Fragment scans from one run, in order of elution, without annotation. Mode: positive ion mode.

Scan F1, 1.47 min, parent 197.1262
57.073:7
113.031:23
113.041:46
113.949:26
137.103:35
141.090:8
152.927:24
154.905:8
154.973:6
155.042:16
155.083:93
155.122:33
155.969:12
197.128:100

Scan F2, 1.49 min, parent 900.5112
184.074:5
385.275:1
674.406:1
682.402:1
723.448:2
723.465:2
741.466:3
759.466:5
796.394:1
822.485:1
830.452:1
840.445:2
842.496:2
846.490:2
864.481:8
866.510:1
882.426:1
882.462:3
882.501:15
882.559:2
883.481:1
900.516:100

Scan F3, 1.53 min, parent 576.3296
88.114:20
339.291:3
413.289:4
432.935:3
435.309:43
459.242:4
515.356:2
518.354:3
531.165:4
559.332:7
559.393:3
576.330:100

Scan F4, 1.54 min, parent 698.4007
184.072:3
352.224:1
369.196:1
385.266:1
477.354:2
515.335:14
557.320:3
557.356:1
638.292:1
638.368:1
639.325:16
640.383:1
655.299:2
680.351:1
680.373:1
680.400:1
698.395:100

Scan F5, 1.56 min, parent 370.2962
85.104:5
88.114:30
100.113:7
121.061:4
121.068:7
121.097:5
133.085:6
165.087:15
177.128:6
195.115:6
198.127:7
227.126:100
283.172:6
312.202:8
325.273:12
325.296:6
329.203:8
335.266:6
352.223:8
352.274:6
353.262:22
370.299:76

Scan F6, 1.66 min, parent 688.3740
89.062:5
133.087:14
177.114:9
184.071:53
313.265:7
385.272:10
436.277:13
436.298:8
463.339:8
478.320:6
503.307:41
503.373:60
505.357:7
529.348:36
547.344:100
548.334:6
646.318:9
652.359:16
670.329:23
670.370:38
671.378:6
671.419:7

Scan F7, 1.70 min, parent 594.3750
86.100:1
184.073:23
431.184:3
435.311:3
453.317:2
478.279:1
534.280:4
576.326:2
594.369:100

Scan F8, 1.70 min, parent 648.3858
184.071:14
210.073:1
343.193:2
344.195:3
463.339:22
489.334:3
507.286:1
507.311:3
561.246:4
588.275:1
630.287:1
630.328:2
630.351:1
631.443:2
648.380:100

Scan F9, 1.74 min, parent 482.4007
100.111:4
133.084:6
177.108:4
184.073:5
283.175:29
339.284:4
341.269:100
464.292:8
465.377:45
482.405:87

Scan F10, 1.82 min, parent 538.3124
184.072:30
313.278:4
397.295:100
478.201:5
480.344:11
520.293:13

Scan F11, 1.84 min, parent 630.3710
146.982:2
184.077:1
313.276:1
447.308:14
489.317:2
527.208:2
571.301:16
612.317:2
612.389:1
630.369:100

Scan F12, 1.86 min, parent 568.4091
184.073:24
492.345:4
510.354:100
568.407:14

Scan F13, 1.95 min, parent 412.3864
59.063:41
74.099:4
83.087:9
88.110:22
100.112:96
102.130:7
228.196:4
325.284:11
325.302:4
352.321:11
377.263:7
395.263:10
412.385:100

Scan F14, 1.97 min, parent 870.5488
184.072:8
811.398:1
834.530:3
852.530:18
870.543:100

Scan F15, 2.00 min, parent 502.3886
83.088:2
100.114:33
133.106:2
361.266:2
367.188:1
367.204:4
368.197:9
442.214:2
442.237:4
443.256:7
502.386:100

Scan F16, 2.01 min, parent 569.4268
184.073:12
493.347:7
510.356:11
511.359:100

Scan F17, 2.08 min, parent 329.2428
59.065:2
98.984:39
174.992:19
176.991:11
208.999:2
237.226:3
251.001:10
252.996:17
270.143:4
312.211:2
329.246:100

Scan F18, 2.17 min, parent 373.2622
295.194:100
313.208:6
355.215:16
355.248:5
356.112:5

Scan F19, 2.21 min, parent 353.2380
236.201:4
295.194:100
313.212:5
353.234:29

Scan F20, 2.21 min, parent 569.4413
184.074:42
295.189:4
295.200:12
296.207:16
301.210:9
468.143:26
468.164:33
493.355:17
508.265:11
509.202:17
509.317:9
509.340:20
510.355:6
511.363:100
526.321:12
569.447:24

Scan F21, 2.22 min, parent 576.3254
119.087:2
123.121:2
138.057:3
184.080:3
292.062:3
310.068:8
341.306:6
390.273:9
397.200:3
411.176:7
412.163:9
435.311:42
435.345:12
456.166:14
516.089:3
516.269:3
516.327:3
531.262:3
531.283:4
558.327:7
558.363:3
576.333:100

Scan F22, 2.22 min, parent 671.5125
295.194:73
355.218:4
551.433:100
611.471:19

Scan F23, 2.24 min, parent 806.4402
184.073:4
504.283:1
587.372:16
623.375:10
647.413:1
665.400:1
665.457:1
728.388:19
735.425:1
746.342:1
746.384:4
746.442:1
747.348:5
747.385:3
770.411:1
770.463:1
788.392:1
788.441:7
788.516:2
789.418:1
806.447:100

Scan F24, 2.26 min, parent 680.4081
184.072:12
341.304:2
461.324:2
503.370:34
566.370:1
602.336:2
620.346:3
620.365:2
644.389:27
662.404:6
680.410:100

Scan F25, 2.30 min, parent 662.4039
184.074:11
341.302:2
461.328:1
463.342:1
477.353:2
503.371:15
521.381:7
602.293:1
602.352:1
618.364:2
644.389:7
644.414:3
645.358:1
645.386:1
660.300:1
662.402:100

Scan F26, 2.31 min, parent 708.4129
184.074:8
395.413:1
425.341:1
525.353:15
567.393:2
648.310:4
649.348:19
650.443:3
654.364:2
690.377:2
690.399:3
708.424:100

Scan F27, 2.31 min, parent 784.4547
184.070:10
395.394:2
565.384:2
599.417:2
601.519:1
618.341:1
643.414:6
664.381:2
724.223:1
724.352:1
724.414:2
725.372:7
725.422:1
726.423:1
766.404:2
766.436:4
766.471:1
781.951:3
784.458:100

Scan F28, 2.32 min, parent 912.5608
184.072:25
385.272:6
669.445:7
691.469:5
709.477:70
727.490:15
836.448:15
853.453:4
854.462:8
854.536:8
876.483:15
876.531:9
894.520:100

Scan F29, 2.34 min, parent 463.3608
59.066:5
88.111:15
102.134:2
124.996:5
184.073:25
236.161:1
319.187:4
342.025:3
403.202:4
403.211:8
403.224:15
405.311:3
430.083:2
446.104:6
446.128:13
463.360:100

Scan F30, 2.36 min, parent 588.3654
109.065:1
133.066:2
151.074:2
155.016:1
197.083:3
225.110:7
266.282:2
279.269:1
305.080:1
348.114:1
364.260:13
392.305:2
443.250:2
447.307:10
447.345:3
461.246:1
468.164:3
529.312:1
545.285:9
570.329:2
570.371:2
588.362:100

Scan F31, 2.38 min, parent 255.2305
59.065:100
69.071:24
84.079:22
85.041:15
86.094:20
88.114:91
93.072:16
107.084:22
121.096:27
126.094:18
131.082:15
135.115:19
154.083:40
157.094:60
168.124:14
176.984:14
195.046:30
195.120:22
198.121:30
213.087:27
213.152:23
219.212:44

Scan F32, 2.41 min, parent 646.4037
124.996:1
165.056:1
184.073:13
249.158:1
391.273:1
487.359:1
503.373:1
505.360:12
505.399:2
567.305:1
586.283:3
586.334:2
587.279:1
587.296:2
602.221:1
603.329:1
628.341:1
628.369:3
628.401:1
628.435:1
644.352:1
646.401:100

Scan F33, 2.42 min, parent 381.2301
260.955:13
321.209:100
339.205:6
381.227:20

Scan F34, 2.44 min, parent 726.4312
184.070:2
543.360:12
585.375:2
608.396:2
654.383:1
666.285:2
666.381:1
667.359:22
668.393:2
668.427:1
708.451:1
726.428:100

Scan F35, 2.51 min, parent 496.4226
89.058:8
100.115:3
104.107:4
133.085:4
177.109:3
184.071:17
283.174:15
329.315:3
341.296:4
478.332:5
479.390:58
496.417:100

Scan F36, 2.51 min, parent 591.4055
59.063:10
152.072:8
450.319:5
531.319:18
533.348:100

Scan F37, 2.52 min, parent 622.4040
124.998:1
184.073:19
463.350:1
481.351:4
503.253:1
506.293:2
620.440:1
622.400:100

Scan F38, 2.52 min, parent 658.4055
184.073:1
341.298:4
475.335:19
499.372:1
517.362:2
517.387:4
560.374:1
599.329:16
600.362:2
640.367:3
640.410:4
658.402:100

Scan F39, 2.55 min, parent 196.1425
69.964:20
71.943:8
89.062:9
98.974:9
112.052:17
113.951:100
115.878:5
136.073:12
154.099:25
154.978:96
178.124:4
179.092:13
179.108:20
196.146:42

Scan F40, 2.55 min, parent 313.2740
91.055:74
149.023:100
184.108:4
205.088:29
239.068:6
240.140:6
254.144:5
295.183:4
295.197:5
296.181:4
313.274:80

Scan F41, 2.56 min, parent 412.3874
59.063:28
59.078:9
83.090:13
88.114:27
100.114:66
102.132:9
208.175:7
325.192:8
325.288:16
353.269:7
377.332:11
412.390:100

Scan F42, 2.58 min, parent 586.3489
148.072:4
164.069:1
166.088:4
184.081:7
204.030:2
204.041:4
285.219:3
302.080:1
318.067:2
320.087:13
341.297:2
341.316:4
343.303:1
395.309:4
445.314:1
445.337:6
526.236:1
526.341:3
526.357:1
568.325:3
586.348:100

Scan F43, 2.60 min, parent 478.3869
88.113:100
102.127:4
355.055:4
478.385:94

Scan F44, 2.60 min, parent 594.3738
142.028:4
341.305:96
392.291:4
421.272:6
435.344:6
453.362:8
464.314:4
482.321:15
576.369:6
594.377:100

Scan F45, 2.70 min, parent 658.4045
341.306:3
475.339:16
475.374:1
517.358:2
517.390:4
598.375:1
599.326:19
599.368:2
600.354:2
600.382:2
640.392:2
640.419:2
656.354:3
658.404:100

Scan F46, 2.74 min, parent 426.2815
86.098:4
88.114:5
100.112:10
102.129:4
124.999:5
184.073:67
391.357:3
409.287:3
409.365:5
426.277:100

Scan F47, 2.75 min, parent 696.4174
184.074:1
309.277:2
513.353:17
636.392:7
637.346:35
696.418:100

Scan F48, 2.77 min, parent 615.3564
59.064:94
146.985:18
184.072:31
188.099:5
232.082:6
330.079:7
463.198:81
490.060:100
493.203:28
497.220:25
553.203:62
553.244:30
555.214:62
555.252:98
597.369:40
598.452:37

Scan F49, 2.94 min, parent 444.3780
59.064:31
83.086:1
88.113:1
184.076:8
185.115:2
277.216:2
315.179:3
323.223:1
324.230:6
427.301:4
444.379:100

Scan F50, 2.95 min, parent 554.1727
207.033:6
223.063:30
266.998:21
281.048:24
341.017:5
355.069:68
371.101:100
445.113:6
503.101:4
537.428:4
554.172:23

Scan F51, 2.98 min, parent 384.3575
59.063:100
88.111:21
95.092:4
102.128:35
123.118:7
182.064:4
197.131:6
227.130:17
233.179:5
255.124:28
288.928:14
297.188:11
297.225:11
300.962:7
323.226:11
324.227:55
342.235:11
347.780:6
366.309:10
367.260:6
367.275:21
367.351:16

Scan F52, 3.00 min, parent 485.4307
83.087:4
88.115:2
100.113:42
184.074:4
323.225:5
324.228:9
384.308:2
425.276:3
425.338:2
485.429:100

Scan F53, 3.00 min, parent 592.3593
201.073:17
294.314:7
392.292:51
451.335:6
592.361:100

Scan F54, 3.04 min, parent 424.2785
133.085:8
237.150:5
239.147:24
323.225:100
325.284:7
341.231:4
364.242:5
383.250:8
407.340:13
424.285:40

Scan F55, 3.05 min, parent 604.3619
463.341:74
484.185:4
604.365:100

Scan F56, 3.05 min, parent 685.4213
221.077:3
294.177:2
341.018:4
342.021:7
367.285:3
429.098:2
430.104:8
464.353:9
465.337:2
543.404:6
544.402:40
607.364:3
607.403:2
625.187:6
625.277:3
625.425:2
644.454:9
668.468:3
685.429:100

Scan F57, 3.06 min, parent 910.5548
184.073:10
852.535:3
874.528:1
892.539:20
910.553:100

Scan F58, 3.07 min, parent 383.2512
323.225:100
383.253:24

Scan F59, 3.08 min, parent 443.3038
309.210:28
323.225:100
383.248:22
425.371:5

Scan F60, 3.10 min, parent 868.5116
184.073:2
709.480:36
727.487:6
809.456:4
832.489:8
850.499:29
868.516:100

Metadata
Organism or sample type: Mus musculus
Run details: material: retina; enos background: +/+; genotype: db/db; health: diabetic
Study: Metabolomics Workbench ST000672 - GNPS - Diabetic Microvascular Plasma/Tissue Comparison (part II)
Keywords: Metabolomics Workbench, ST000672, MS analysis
